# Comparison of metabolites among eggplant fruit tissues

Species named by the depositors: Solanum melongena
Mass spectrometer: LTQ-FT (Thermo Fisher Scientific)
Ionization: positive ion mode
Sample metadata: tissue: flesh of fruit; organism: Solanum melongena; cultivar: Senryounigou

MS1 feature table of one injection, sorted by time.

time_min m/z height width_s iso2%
49.48 685.447 4.9e2 23 -
49.53 732.563 1.0e3 26 -
49.53 1101.609 8.9e2 41 -
49.53 704.522 8.6e2 58 -
49.53 1141.750 7.4e2 43 -
49.53 1123.472 6.5e2 17 -
49.53 1132.869 6.2e2 20 -
49.53 551.332 5.9e2 55 -
49.53 540.926 4.6e2 35 -
49.53 562.336 4.1e2 17 -
49.58 117.589 8.0e2 58 -
49.58 1125.773 6.7e2 29 -
49.58 570.307 5.1e2 46 -
49.63 1135.751 1.1e3 26 -
49.68 378.016 1.7e3 26 -
49.68 378.044 1.2e3 75 -
49.68 1133.709 1.2e3 49 -
49.68 711.496 9.8e2 73 -
49.68 1132.566 6.0e2 23 -
49.72 708.468 7.1e2 32 -
49.72 1118.552 7.0e2 32 -
49.72 611.285 6.1e2 32 -
49.72 1140.797 5.2e2 23 -
49.77 381.035 1.3e3 29 -
49.82 1118.630 9.2e2 52 -
49.82 376.054 6.7e2 26 -
49.87 1123.785 1.6e3 55 -
49.87 1123.817 1.3e3 61 -
49.87 1104.705 9.2e2 119 -
49.87 810.326 8.5e2 32 -
49.87 1125.557 6.0e2 23 -
49.87 551.341 5.1e2 17 -
49.92 1101.637 8.9e2 17 -
49.92 435.776 7.1e2 46 -
49.97 1103.722 1.2e3 20 -
49.97 559.352 7.7e2 44 -
49.97 871.649 6.6e2 23 -
49.97 710.485 6.1e2 32 -
50.01 188.017 6.5e2 41 -
50.01 874.583 6.0e2 26 -
50.01 610.270 4.8e2 41 -
50.01 569.817 4.7e2 29 -
50.01 188.013 3.5e2 29 -
50.06 435.251 7.2e2 26 -
50.06 1141.747 5.8e2 46 -
50.06 1119.628 5.1e2 26 -
50.06 380.013 4.6e2 35 -
50.11 377.043 1.4e3 43 -
50.11 379.031 5.4e2 29 -
50.11 391.294 4.5e2 17 -
50.16 609.319 5.1e2 20 -
50.21 1132.613 8.6e2 70 -
50.21 309.998 8.0e2 29 -
50.21 1134.797 5.3e2 47 -
50.26 716.524 7.5e2 29 -
50.26 1132.666 6.9e2 26 -
50.31 1102.608 7.0e2 72 -
50.31 392.288 6.7e2 20 -
50.31 1140.790 5.9e2 23 -
50.31 117.589 5.0e2 23 -
50.35 1119.696 2.1e3 38 -
50.40 810.460 8.1e2 381 -
50.40 376.053 7.7e2 78 -
50.45 376.048 1.1e3 67 -
50.45 1123.472 6.3e2 113 -
50.45 435.782 4.9e2 52 -
50.50 378.039 2.9e3 23 -
50.50 1124.784 1.4e3 55 -
50.50 1120.756 1.3e3 32 -
50.50 470.356 8.3e2 14 -
50.50 810.394 7.3e2 90 -
50.50 1141.620 6.6e2 20 -
50.50 377.026 4.9e2 41 -
50.50 236.177 4.6e2 55 -
50.50 760.513 4.4e2 14 -
50.55 1123.593 1.8e3 64 -
50.55 1125.713 1.7e3 29 -
50.55 1133.837 1.1e3 67 -
50.55 1125.603 9.5e2 41 -
50.55 1132.651 9.3e2 157 -
50.55 704.523 7.7e2 12 -
50.55 811.377 3.7e2 32 -
50.64 470.358 6.1e2 46 -
50.64 810.850 5.0e2 32 -
50.69 1133.709 1.2e3 29 -
50.69 1132.889 6.4e2 17 -
50.69 391.273 5.3e2 26 -
50.69 540.928 4.6e2 15 -
50.69 625.260 3.5e2 32 -
50.74 811.919 1.2e3 61 -
50.74 510.356 1.0e3 55 -
50.74 188.016 5.9e2 12 -
50.74 375.998 5.1e2 20 -
50.79 570.325 5.7e2 23 -
50.79 872.502 5.5e2 23 -
50.84 1133.660 1.0e3 96 -
50.84 610.233 4.7e2 23 -
50.84 189.014 4.0e2 20 -
50.89 382.029 8.8e2 84 -
50.89 871.653 6.5e2 35 -
